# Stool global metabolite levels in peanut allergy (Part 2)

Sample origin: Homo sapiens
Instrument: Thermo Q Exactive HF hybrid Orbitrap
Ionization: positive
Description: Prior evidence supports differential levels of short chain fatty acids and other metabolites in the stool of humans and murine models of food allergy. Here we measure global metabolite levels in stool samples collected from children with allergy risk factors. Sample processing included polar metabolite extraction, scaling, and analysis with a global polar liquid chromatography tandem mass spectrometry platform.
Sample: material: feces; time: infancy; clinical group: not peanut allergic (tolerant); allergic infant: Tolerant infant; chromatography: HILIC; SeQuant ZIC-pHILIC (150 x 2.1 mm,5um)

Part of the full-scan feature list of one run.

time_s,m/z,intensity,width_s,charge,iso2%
384,246.1438,3.2e5,32,-,-
384,191.1108,1.6e5,25,-,-
384,214.1074,1.5e5,11,-,-
384,149.0811,1.2e5,7,-,-
386,146.9807,2.0e5,49,-,-
386,261.1650,1.4e5,23,-,-
386,193.1191,1.0e5,11,-,-
386,237.0881,1.0e5,11,-,-
387,234.1340,2.8e5,29,-,-
387,253.6512,2.8e5,38,-,-
387,166.0864,2.7e5,21,-,-
387,312.1900,2.5e5,32,-,-
387,132.1024,2.2e5,25,-,-
387,231.1137,2.1e5,14,-,-
387,324.1900,2.0e5,39,-,-
387,147.0769,1.8e5,14,-,-
387,302.1585,1.7e5,21,-,-
387,183.6359,1.6e5,21,-,-
387,149.0924,1.5e5,7,-,-
387,233.1208,1.4e5,19,-,-
387,254.1014,1.3e5,11,-,-
387,274.1385,1.0e5,18,-,-
387,233.1138,1.0e5,21,-,-
387,268.1186,1.0e5,21,-,-
387,285.1346,1.0e5,16,-,-
387,246.0980,1.0e5,16,-,-
389,286.1406,5.5e5,25,1,9
389,188.1284,3.2e5,14,-,-
389,142.0615,3.2e5,17,-,-
389,130.0867,2.6e5,25,-,-
389,208.1184,1.2e5,12,-,-
390,286.1385,5.1e5,24,1,10
390,253.6531,3.1e5,16,-,-
390,213.0870,2.2e5,25,-,-
390,149.0926,1.5e5,7,-,-
390,140.0710,1.5e5,18,-,-
390,302.1612,1.3e5,19,-,-
390,142.0502,1.1e5,11,-,-
391,176.1284,4.8e5,26,-,-
391,114.0916,4.1e5,7,-,-
